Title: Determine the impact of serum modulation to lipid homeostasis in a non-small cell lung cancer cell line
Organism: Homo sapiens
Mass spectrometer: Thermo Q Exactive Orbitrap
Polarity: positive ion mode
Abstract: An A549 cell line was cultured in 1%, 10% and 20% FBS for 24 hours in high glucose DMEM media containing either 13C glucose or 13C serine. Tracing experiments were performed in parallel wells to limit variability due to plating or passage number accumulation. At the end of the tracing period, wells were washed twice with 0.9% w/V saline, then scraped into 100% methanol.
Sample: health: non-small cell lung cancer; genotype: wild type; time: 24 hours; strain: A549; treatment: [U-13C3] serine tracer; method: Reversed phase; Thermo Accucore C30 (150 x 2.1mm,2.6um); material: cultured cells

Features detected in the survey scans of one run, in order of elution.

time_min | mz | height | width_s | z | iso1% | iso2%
17.91 | 509.503 | 2.2e5 | 13 | - | - | -
17.91 | 550.216 | 2.0e5 | 10 | - | - | -
17.91 | 240.231 | 9.6e4 | 9 | - | - | -
17.92 | 341.108 | 5.7e5 | 40 | - | - | -
17.92 | 908.236 | 5.1e5 | 17 | - | - | -
17.92 | 812.556 | 2.9e5 | 5 | - | - | -
17.92 | 814.536 | 2.2e5 | 5 | - | - | -
17.92 | 924.268 | 1.6e5 | 17 | 1 | 77 | -
17.92 | 388.393 | 1.4e5 | 6 | - | - | -
17.93 | 808.074 | 1.6e5 | 5 | - | - | -
17.93 | 838.509 | 1.3e5 | 5 | - | - | -
17.93 | 838.569 | 1.3e5 | 5 | - | - | -
17.93 | 851.249 | 1.2e5 | 11 | - | - | -
17.93 | 764.533 | 1.2e5 | 7 | - | - | -
17.94 | 739.571 | 3.5e5 | 6 | 1 | 37 | 77
17.94 | 872.555 | 1.8e5 | 8 | 1 | 70 | -
17.94 | 267.171 | 1.4e5 | 23 | - | - | -
17.94 | 760.485 | 1.2e5 | 3 | - | - | -
17.95 | 642.322 | 3.2e5 | 33 | - | - | -
17.95 | 555.175 | 2.3e5 | 34 | - | - | -
17.95 | 524.503 | 2.1e5 | 6 | - | - | -
17.95 | 371.326 | 1.4e5 | 26 | - | - | -
17.95 | 718.385 | 1.1e5 | 4 | - | - | -
17.95 | 443.340 | 1.0e5 | 9 | - | - | -
17.96 | 880.590 | 4.9e5 | 5 | 1 | 57 | 66
17.96 | 763.528 | 4.8e5 | 9 | - | - | -
17.96 | 788.542 | 2.3e5 | 8 | - | - | -
17.96 | 702.587 | 2.2e5 | 3 | - | - | -
17.96 | 789.544 | 2.1e5 | 9 | - | - | -
17.96 | 506.492 | 2.0e5 | 6 | - | - | -
17.96 | 789.574 | 1.8e5 | 7 | - | - | -
17.96 | 842.566 | 1.8e5 | 10 | - | - | -
17.96 | 844.577 | 1.3e5 | 7 | - | - | -
17.96 | 348.201 | 1.3e5 | 11 | - | - | -
17.96 | 822.521 | 1.0e5 | 4 | - | - | -
17.97 | 325.125 | 6.0e5 | 9 | - | - | -
17.97 | 762.526 | 5.9e5 | 11 | - | - | -
17.97 | 603.534 | 4.3e5 | 7 | 1 | 42 | -
17.97 | 685.435 | 1.5e5 | 5 | - | - | -
17.97 | 874.552 | 1.4e5 | 5 | - | - | -
17.97 | 865.527 | 1.2e5 | 7 | - | - | -
17.97 | 341.099 | 1.1e5 | 5 | - | - | -
17.98 | 775.051 | 1.9e5 | 4 | - | - | -
17.98 | 587.273 | 1.9e5 | 37 | - | - | -
17.98 | 724.567 | 1.7e5 | 7 | - | - | -
17.98 | 864.523 | 1.4e5 | 10 | - | - | -
17.98 | 781.051 | 1.3e5 | 5 | - | - | -
17.98 | 477.477 | 1.3e5 | 6 | - | - | -
17.98 | 686.510 | 1.3e5 | 3 | - | - | -
17.98 | 839.512 | 1.2e5 | 6 | - | - | -
17.99 | 382.279 | 2.1e5 | 60 | - | - | -
17.99 | 630.191 | 1.6e5 | 25 | - | - | -
18.00 | 379.237 | 4.6e5 | 17 | - | - | -
18.00 | 389.111 | 2.5e5 | 17 | - | - | -
18.00 | 631.511 | 1.4e5 | 4 | - | - | -
18.00 | 698.263 | 1.4e5 | 3 | - | - | -
18.00 | 600.467 | 1.2e5 | 9 | - | - | -
18.00 | 868.584 | 1.1e5 | 2 | - | - | -
18.01 | 1341.588 | 5.9e5 | 4 | 1 | 50 | -
18.01 | 705.364 | 2.5e5 | 6 | - | - | -
18.01 | 654.639 | 1.7e5 | 8 | - | - | -
18.01 | 544.457 | 1.6e5 | 17 | - | - | -
18.01 | 248.058 | 1.3e5 | 28 | - | - | -
18.01 | 552.272 | 1.3e5 | 24 | - | - | -
18.01 | 516.425 | 1.1e5 | 4 | - | - | -
18.02 | 682.289 | 7.9e5 | 5 | 1 | 31 | -
18.02 | 720.364 | 6.7e5 | 5 | 1 | 41 | -
18.02 | 712.524 | 5.9e5 | 10 | 1 | 42 | -
18.02 | 763.559 | 2.2e5 | 18 | 2 | 90 | -
18.02 | 522.507 | 1.5e5 | 9 | - | - | -
18.02 | 701.334 | 1.4e5 | 4 | - | - | -
18.02 | 373.097 | 1.3e5 | 15 | - | - | -
18.02 | 310.143 | 1.3e5 | 4 | - | - | -
18.02 | 397.236 | 1.1e5 | 6 | - | - | -
18.03 | 630.509 | 2.7e5 | 7 | - | - | -
18.03 | 849.271 | 2.4e5 | 7 | 1 | 46 | -
18.03 | 823.541 | 2.3e5 | 21 | - | - | -
18.03 | 675.506 | 2.1e5 | 27 | - | - | -
18.03 | 380.240 | 1.5e5 | 10 | - | - | -
18.03 | 826.507 | 1.5e5 | 3 | - | - | -
18.03 | 1194.815 | 1.5e5 | 6 | - | - | -
18.03 | 391.283 | 1.4e5 | 7 | - | - | -
18.03 | 998.287 | 1.2e5 | 24 | - | - | -
18.04 | 297.082 | 4.2e5 | 30 | - | - | -
18.04 | 848.269 | 2.3e5 | 8 | - | - | -
18.04 | 837.534 | 2.3e5 | 10 | - | - | -
18.04 | 250.085 | 2.3e5 | 27 | - | - | -
18.04 | 299.200 | 1.9e5 | 19 | - | - | -
18.04 | 777.069 | 1.6e5 | 5 | - | - | -
18.04 | 334.185 | 1.4e5 | 4 | - | - | -
18.04 | 318.190 | 1.2e5 | 9 | - | - | -
18.04 | 565.537 | 1.2e5 | 3 | - | - | -
18.04 | 329.210 | 1.1e5 | 5 | - | - | -
18.04 | 203.580 | 1.1e5 | 17 | - | - | -
18.05 | 790.742 | 8.2e5 | 6 | 1 | 67 | 23
18.05 | 656.524 | 6.3e5 | 5 | 1 | 59 | 35
18.05 | 863.622 | 4.3e5 | 9 | 1 | 29 | -
18.05 | 368.388 | 4.2e5 | 7 | - | - | -
18.05 | 404.387 | 3.9e5 | 6 | 1 | 36 | -
18.05 | 756.587 | 3.1e5 | 25 | 1 | 67 | -
18.05 | 509.474 | 2.6e5 | 10 | - | - | -
18.05 | 232.075 | 2.5e5 | 26 | - | - | -
18.05 | 324.201 | 2.1e5 | 34 | - | - | -
18.05 | 481.443 | 2.1e5 | 11 | - | - | -
18.05 | 806.604 | 1.9e5 | 10 | - | - | -
18.05 | 385.272 | 1.9e5 | 5 | - | - | -
18.05 | 419.314 | 1.8e5 | 9 | - | - | -
18.05 | 531.407 | 1.6e5 | 10 | - | - | -
18.05 | 411.382 | 1.6e5 | 10 | - | - | -
18.05 | 366.372 | 1.4e5 | 5 | - | - | -
18.05 | 505.508 | 1.3e5 | 5 | - | - | -
18.05 | 249.132 | 1.3e5 | 4 | - | - | -
18.05 | 341.304 | 1.2e5 | 5 | - | - | -
18.05 | 322.185 | 1.2e5 | 5 | - | - | -
18.06 | 842.302 | 2.1e5 | 5 | - | - | -
18.06 | 859.329 | 2.1e5 | 6 | - | - | -
18.06 | 1100.272 | 1.9e5 | 10 | - | - | -
18.06 | 338.143 | 1.7e5 | 30 | - | - | -
18.06 | 343.294 | 1.7e5 | 24 | - | - | -
18.06 | 972.248 | 1.7e5 | 11 | - | - | -
18.06 | 788.058 | 1.6e5 | 5 | - | - | -
18.06 | 526.500 | 1.2e5 | 3 | - | - | -
18.06 | 698.511 | 6.7e5 | 13 | 1 | 51 | -
18.06 | 339.344 | 6.1e5 | 23 | - | - | -
18.06 | 778.537 | 4.7e5 | 7 | 1 | 56 | -
18.06 | 271.168 | 2.8e5 | 15 | - | - | -
18.06 | 752.538 | 2.5e5 | 8 | - | - | -
18.06 | 850.249 | 1.9e5 | 32 | - | - | -
18.06 | 428.409 | 1.9e5 | 16 | - | - | -
18.06 | 776.567 | 1.9e5 | 8 | - | - | -
18.06 | 757.546 | 1.8e5 | 7 | - | - | -
18.06 | 786.482 | 1.8e5 | 5 | - | - | -
18.06 | 780.212 | 1.6e5 | 10 | - | - | -
18.06 | 672.540 | 1.3e5 | 10 | - | - | -
18.06 | 716.199 | 1.3e5 | 4 | - | - | -
18.06 | 232.391 | 1.3e5 | 6 | - | - | -
18.07 | 750.594 | 7.9e5 | 8 | - | - | -
18.07 | 261.087 | 7.4e5 | 7 | - | - | -
18.07 | 607.507 | 5.8e5 | 7 | 1 | 55 | -
18.07 | 594.160 | 3.1e5 | 7 | - | - | -
18.07 | 793.494 | 1.8e5 | 6 | - | - | -
18.07 | 633.524 | 1.8e5 | 6 | - | - | -
18.07 | 285.184 | 1.7e5 | 17 | - | - | -
18.07 | 355.367 | 1.5e5 | 14 | - | - | -
18.07 | 556.441 | 1.3e5 | 3 | - | - | -
18.07 | 795.695 | 1.3e5 | 5 | - | - | -
18.07 | 576.505 | 1.1e5 | 2 | - | - | -
18.08 | 821.613 | 1.9e5 | 6 | - | - | -
18.08 | 844.223 | 1.7e5 | 13 | - | - | -
18.08 | 814.533 | 1.5e5 | 10 | - | - | -
18.08 | 470.259 | 1.4e5 | 11 | - | - | -
18.08 | 999.287 | 1.3e5 | 4 | - | - | -
18.08 | 549.534 | 1.3e5 | 3 | - | - | -
18.08 | 313.179 | 1.0e5 | 6 | - | - | -
18.09 | 1339.780 | 6.3e5 | 5 | 1 | 67 | -
18.09 | 798.531 | 1.9e5 | 9 | - | - | -
18.09 | 709.603 | 9.6e4 | 5 | - | - | -
18.10 | 372.100 | 1.6e5 | 39 | - | - | -
18.10 | 776.517 | 1.4e5 | 9 | - | - | -
18.10 | 840.585 | 1.2e5 | 3 | - | - | -
18.10 | 373.097 | 1.1e5 | 11 | - | - | -
18.11 | 670.186 | 4.0e5 | 10 | 1 | 45 | -
18.11 | 792.489 | 3.0e5 | 8 | - | - | -
18.11 | 826.508 | 2.1e5 | 8 | - | - | -
18.11 | 360.323 | 1.8e5 | 18 | - | - | -
18.11 | 865.526 | 1.0e5 | 3 | - | - | -
18.12 | 824.606 | 7.9e5 | 13 | - | - | -
18.12 | 799.592 | 3.5e5 | 6 | - | - | -
18.12 | 1379.002 | 2.0e5 | 6 | 1 | 83 | -
18.12 | 251.046 | 2.0e5 | 6 | - | - | -
18.12 | 678.506 | 1.7e5 | 9 | - | - | -
18.12 | 551.297 | 1.6e5 | 6 | - | - | -
18.12 | 836.537 | 1.6e5 | 14 | - | - | -
18.12 | 468.389 | 1.4e5 | 17 | - | - | -
18.12 | 853.528 | 1.3e5 | 4 | - | - | -
18.12 | 913.280 | 1.2e5 | 5 | - | - | -
18.13 | 739.543 | 3.9e5 | 13 | - | - | -
18.13 | 707.491 | 2.2e5 | 5 | - | - | -
18.13 | 862.553 | 1.7e5 | 2 | - | - | -
18.13 | 1394.996 | 1.4e5 | 3 | - | - | -
18.13 | 762.558 | 1.4e5 | 5 | - | - | -
18.13 | 387.135 | 1.3e5 | 3 | - | - | -
18.14 | 982.615 | 7.7e5 | 10 | 1 | 64 | 23
18.14 | 721.506 | 5.7e5 | 6 | - | - | -
18.14 | 795.598 | 5.5e5 | 9 | - | - | -
18.14 | 744.580 | 5.2e5 | 9 | - | - | -
18.14 | 1370.956 | 5.0e5 | 4 | 1 | 103 | 48
18.14 | 736.543 | 4.7e5 | 8 | - | - | -
18.14 | 1000.785 | 4.2e5 | 7 | 1 | 63 | 32
18.14 | 1347.878 | 3.3e5 | 4 | 1 | 64 | -
18.14 | 731.492 | 2.6e5 | 10 | - | - | -
18.14 | 383.140 | 2.5e5 | 6 | - | - | -
18.14 | 397.146 | 2.2e5 | 17 | - | - | -
18.14 | 845.584 | 2.1e5 | 6 | - | - | -
18.14 | 807.636 | 2.1e5 | 10 | - | - | -
18.14 | 672.183 | 2.0e5 | 5 | - | - | -
18.14 | 737.611 | 1.8e5 | 9 | - | - | -
18.14 | 650.643 | 1.8e5 | 12 | - | - | -
18.14 | 667.448 | 1.8e5 | 7 | - | - | -
18.14 | 728.557 | 1.4e5 | 5 | - | - | -
18.14 | 868.588 | 1.2e5 | 5 | - | - | -
18.14 | 778.554 | 1.1e5 | 5 | - | - | -
18.15 | 495.265 | 8.5e5 | 6 | 1 | 23 | -
18.15 | 873.621 | 3.2e5 | 7 | - | - | -
18.15 | 439.202 | 2.8e5 | 7 | - | - | -
18.15 | 805.591 | 2.2e5 | 18 | - | - | -
18.15 | 704.210 | 1.6e5 | 25 | - | - | -
18.15 | 338.180 | 1.5e5 | 30 | - | - | -
18.16 | 835.620 | 8.6e5 | 4 | - | - | -
18.16 | 701.409 | 8.5e5 | 7 | 1 | 48 | -
18.16 | 911.282 | 3.7e5 | 10 | 1 | 67 | -
18.16 | 629.550 | 3.6e5 | 6 | 1 | 39 | -
18.16 | 726.462 | 2.8e5 | 5 | 1 | 55 | -
18.16 | 647.584 | 2.6e5 | 3 | - | - | -
18.16 | 694.496 | 2.4e5 | 8 | - | - | -
18.16 | 722.526 | 1.7e5 | 8 | - | - | -
18.16 | 894.255 | 1.7e5 | 9 | - | - | -
18.16 | 564.506 | 1.6e5 | 6 | - | - | -
18.16 | 1355.003 | 1.4e5 | 3 | - | - | -
18.16 | 411.382 | 1.3e5 | 7 | - | - | -
18.17 | 737.545 | 3.1e5 | 10 | - | - | -
18.17 | 930.604 | 2.8e5 | 6 | 1 | 53 | -
18.17 | 495.239 | 2.3e5 | 6 | - | - | -
18.17 | 778.589 | 2.1e5 | 9 | - | - | -
18.17 | 804.529 | 2.1e5 | 8 | - | - | -
18.17 | 812.507 | 2.1e5 | 3 | - | - | -
18.17 | 680.655 | 1.8e5 | 9 | - | - | -
18.17 | 889.577 | 1.6e5 | 5 | - | - | -
18.17 | 858.279 | 1.6e5 | 8 | - | - | -
18.17 | 850.621 | 1.2e5 | 4 | - | - | -
18.17 | 233.036 | 1.2e5 | 5 | - | - | -
18.18 | 804.589 | 3.9e5 | 19 | - | - | -
18.18 | 646.581 | 3.8e5 | 6 | - | - | -
18.18 | 648.496 | 3.5e5 | 6 | 1 | 45 | -
18.18 | 715.544 | 2.6e5 | 9 | - | - | -
18.18 | 695.566 | 2.3e5 | 11 | - | - | -
18.18 | 736.607 | 2.2e5 | 11 | - | - | -
18.18 | 651.533 | 1.7e5 | 8 | - | - | -
18.18 | 911.560 | 1.3e5 | 5 | - | - | -
18.18 | 341.099 | 1.2e5 | 8 | - | - | -
18.18 | 249.133 | 1.1e5 | 9 | - | - | -
18.19 | 844.580 | 2.3e5 | 10 | - | - | -
18.19 | 999.288 | 1.2e5 | 3 | - | - | -
18.19 | 615.451 | 1.1e5 | 7 | - | - | -
18.19 | 350.326 | 9.7e4 | 10 | - | - | -
18.20 | 563.576 | 2.8e5 | 8 | - | - | -
18.20 | 712.337 | 1.7e5 | 35 | - | - | -
18.20 | 561.560 | 1.4e5 | 6 | - | - | -
18.20 | 804.491 | 1.1e5 | 5 | - | - | -
18.20 | 821.613 | 1.0e5 | 3 | - | - | -
18.21 | 738.540 | 7.8e5 | 16 | - | - | -
18.21 | 714.541 | 6.5e5 | 8 | - | - | -
18.21 | 815.574 | 5.4e5 | 9 | - | - | -
18.21 | 589.518 | 4.8e5 | 6 | 1 | 45 | -
18.21 | 580.602 | 4.6e5 | 7 | 1 | 36 | -
18.21 | 752.519 | 3.7e5 | 5 | 1 | 53 | -
18.21 | 563.503 | 3.0e5 | 8 | - | - | -
18.21 | 776.230 | 2.2e5 | 47 | - | - | -
18.21 | 762.601 | 1.8e5 | 5 | - | - | -
18.21 | 556.441 | 1.4e5 | 9 | - | - | -
18.21 | 698.358 | 1.4e5 | 17 | - | - | -
18.21 | 593.586 | 1.1e5 | 4 | - | - | -
18.22 | 610.612 | 4.3e5 | 7 | 1 | 39 | -
18.22 | 568.533 | 3.4e5 | 5 | - | - | -
18.22 | 530.477 | 2.4e5 | 9 | - | - | -
18.22 | 266.159 | 2.0e5 | 61 | - | - | -
18.22 | 533.492 | 1.8e5 | 8 | - | - | -
18.22 | 754.618 | 1.5e5 | 5 | - | - | -
18.22 | 840.587 | 1.3e5 | 6 | - | - | -
18.22 | 495.440 | 1.3e5 | 5 | - | - | -
18.22 | 484.347 | 1.2e5 | 6 | - | - | -
18.22 | 477.477 | 1.1e5 | 9 | - | - | -
18.22 | 366.372 | 1.1e5 | 3 | - | - | -
18.23 | 886.630 | 8.5e5 | 15 | - | - | -
18.23 | 848.613 | 7.9e5 | 16 | - | - | -
18.23 | 696.492 | 3.2e5 | 6 | - | - | -
18.23 | 521.503 | 3.0e5 | 29 | - | - | -
18.23 | 285.184 | 1.5e5 | 11 | - | - | -
18.23 | 896.254 | 1.2e5 | 4 | - | - | -
18.23 | 254.160 | 9.6e4 | 7 | - | - | -
18.24 | 874.273 | 2.4e5 | 5 | - | - | -
18.24 | 556.172 | 1.7e5 | 21 | - | - | -
18.24 | 1100.273 | 1.2e5 | 7 | - | - | -
18.24 | 367.268 | 1.1e5 | 15 | - | - | -
18.24 | 512.378 | 9.8e4 | 7 | - | - | -
18.25 | 1157.010 | 3.0e5 | 7 | 1 | 80 | 36
18.25 | 849.290 | 2.0e5 | 5 | - | - | -
18.25 | 682.539 | 1.4e5 | 2 | - | - | -
18.25 | 768.491 | 7.9e5 | 8 | 1 | 43 | -
18.25 | 891.299 | 7.2e5 | 5 | 1 | 31 | -
18.25 | 762.483 | 5.2e5 | 7 | - | - | -
18.25 | 887.634 | 4.7e5 | 14 | 1 | 42 | -
18.25 | 556.493 | 3.1e5 | 7 | - | - | -
18.25 | 780.631 | 2.8e5 | 9 | 1 | 67 | -
18.25 | 1386.972 | 1.9e5 | 5 | 1 | 106 | -
18.25 | 850.619 | 1.5e5 | 9 | - | - | -
18.25 | 419.315 | 1.3e5 | 13 | - | - | -
18.25 | 612.162 | 1.1e5 | 7 | - | - | -
18.25 | 791.592 | 1.1e5 | 6 | - | - | -
18.26 | 266.283 | 2.7e5 | 6 | - | - | -
18.26 | 1398.028 | 2.0e5 | 8 | 1 | 62 | -
18.26 | 454.336 | 1.9e5 | 36 | - | - | -
18.26 | 330.278 | 1.7e5 | 5 | - | - | -
18.26 | 509.474 | 1.6e5 | 11 | - | - | -
18.26 | 248.058 | 1.4e5 | 11 | - | - | -
18.26 | 780.211 | 1.2e5 | 7 | - | - | -
18.26 | 310.143 | 1.2e5 | 3 | - | - | -
18.26 | 875.277 | 1.2e5 | 3 | - | - | -
18.26 | 532.438 | 1.1e5 | 5 | - | - | -
18.26 | 672.539 | 1.0e5 | 6 | - | - | -
18.27 | 613.518 | 3.6e5 | 6 | 1 | 40 | -
18.27 | 874.628 | 1.9e5 | 16 | 1 | 61 | -
18.27 | 776.519 | 1.8e5 | 6 | - | - | -
18.27 | 438.297 | 1.7e5 | 6 | - | - | -
18.27 | 591.533 | 1.2e5 | 6 | - | - | -
18.27 | 779.575 | 1.0e5 | 5 | - | - | -
18.28 | 484.281 | 8.3e5 | 7 | 1 | 31 | -
18.28 | 760.220 | 4.2e5 | 25 | - | - | -
18.28 | 723.660 | 2.1e5 | 8 | - | - | -
18.28 | 253.276 | 1.2e5 | 5 | - | - | -
18.28 | 1036.261 | 1.2e5 | 8 | - | - | -
18.28 | 388.393 | 1.2e5 | 5 | - | - | -
18.28 | 763.413 | 1.0e5 | 5 | - | - | -
18.29 | 364.260 | 7.1e5 | 7 | 1 | 21 | -
18.29 | 849.617 | 4.6e5 | 15 | - | - | -
18.29 | 801.608 | 2.7e5 | 10 | - | - | -
18.29 | 763.484 | 2.5e5 | 7 | - | - | -
18.29 | 833.240 | 2.4e5 | 22 | 1 | 55 | -
18.29 | 781.574 | 2.1e5 | 7 | - | - | -
18.29 | 765.557 | 2.0e5 | 7 | - | - | -
18.29 | 1074.302 | 1.5e5 | 4 | - | - | -
18.29 | 281.050 | 1.5e5 | 17 | - | - | -
18.29 | 972.248 | 1.4e5 | 10 | - | - | -
18.29 | 778.525 | 1.4e5 | 4 | - | - | -
18.29 | 322.185 | 1.1e5 | 5 | - | - | -
18.29 | 1378.324 | 1.1e5 | 4 | - | - | -
18.30 | 759.221 | 5.1e5 | 32 | - | - | -
18.30 | 962.624 | 2.4e5 | 8 | 1 | 46 | -
18.30 | 966.316 | 2.4e5 | 5 | - | - | -
18.30 | 630.191 | 1.7e5 | 13 | - | - | -
18.30 | 632.523 | 1.6e5 | 3 | - | - | -
18.30 | 611.530 | 1.5e5 | 3 | - | - | -
18.30 | 372.318 | 1.2e5 | 10 | - | - | -
18.30 | 907.257 | 9.7e4 | 6 | - | - | -
18.31 | 762.543 | 4.6e5 | 5 | 1 | 50 | -
18.31 | 861.665 | 3.7e5 | 5 | 1 | 44 | 60
18.31 | 782.602 | 2.9e5 | 7 | 1 | 47 | -
18.31 | 484.450 | 1.7e5 | 3 | - | - | -
18.31 | 844.222 | 1.5e5 | 9 | - | - | -
18.31 | 795.509 | 1.3e5 | 3 | - | - | -
18.31 | 380.240 | 1.3e5 | 10 | - | - | -
18.31 | 342.107 | 1.2e5 | 7 | - | - | -
18.31 | 604.347 | 9.3e4 | 7 | - | - | -
18.32 | 967.316 | 2.9e5 | 6 | 1 | 76 | 44
18.32 | 848.554 | 2.4e5 | 17 | - | - | -
18.32 | 818.425 | 2.3e5 | 11 | - | - | -
18.32 | 788.497 | 1.8e5 | 5 | - | - | -
18.32 | 582.508 | 1.5e5 | 3 | - | - | -
18.32 | 850.249 | 1.3e5 | 7 | - | - | -
18.32 | 770.495 | 9.3e4 | 3 | - | - | -
18.33 | 940.679 | 6.2e5 | 5 | 1 | 40 | -
18.33 | 610.526 | 5.8e5 | 7 | - | - | -
18.33 | 764.555 | 3.4e5 | 10 | - | - | -
18.33 | 371.326 | 1.9e5 | 13 | - | - | -
18.33 | 755.577 | 1.6e5 | 6 | - | - | -
18.33 | 343.295 | 1.4e5 | 14 | - | - | -
18.33 | 806.544 | 1.2e5 | 6 | - | - | -
18.34 | 956.847 | 7.6e5 | 5 | 1 | 67 | 30
18.34 | 858.597 | 7.2e5 | 6 | 1 | 53 | -
18.34 | 587.550 | 4.0e5 | 5 | 1 | 44 | -
18.34 | 817.567 | 3.9e5 | 8 | - | - | -
18.34 | 603.534 | 2.0e5 | 6 | - | - | -
18.34 | 356.069 | 1.6e5 | 17 | - | - | -
18.34 | 644.493 | 1.0e5 | 5 | - | - | -
18.35 | 856.580 | 7.6e5 | 4 | 1 | 48 | -
18.35 | 939.820 | 5.1e5 | 5 | 1 | 74 | -
18.36 | 716.521 | 2.0e5 | 7 | - | - | -
18.36 | 267.171 | 1.4e5 | 14 | - | - | -
18.37 | 745.559 | 3.7e5 | 2 | - | - | -
18.37 | 401.074 | 1.4e5 | 6 | - | - | -
18.37 | 630.331 | 1.3e5 | 3 | - | - | -
18.38 | 429.088 | 4.1e5 | 11 | - | - | -
18.38 | 753.587 | 2.4e5 | 2 | - | - | -
18.38 | 243.309 | 2.4e5 | 7 | - | - | -
18.38 | 807.606 | 2.3e5 | 6 | - | - | -
18.39 | 706.574 | 7.6e5 | 6 | 1 | 37 | -
18.39 | 982.256 | 4.7e5 | 5 | 1 | 60 | 64
18.39 | 1125.347 | 3.5e5 | 4 | 2 | 117 | -
18.39 | 1150.850 | 3.4e5 | 3 | - | - | -
18.39 | 651.144 | 3.2e5 | 6 | - | - | -
18.40 | 522.514 | 5.8e5 | 6 | 1 | 49 | -
18.40 | 932.621 | 4.8e5 | 5 | - | - | -
18.40 | 1133.834 | 4.4e5 | 4 | - | - | -
18.40 | 912.644 | 4.2e5 | 6 | 1 | 83 | -
18.40 | 757.621 | 2.2e5 | 3 | - | - | -
18.41 | 850.554 | 6.0e5 | 15 | - | - | -
18.41 | 1150.350 | 5.1e5 | 6 | - | - | -
18.41 | 629.549 | 3.6e5 | 9 | - | - | -
18.41 | 760.849 | 3.2e5 | 3 | 3 | 69 | -
18.41 | 242.357 | 1.1e5 | 4 | - | - | -
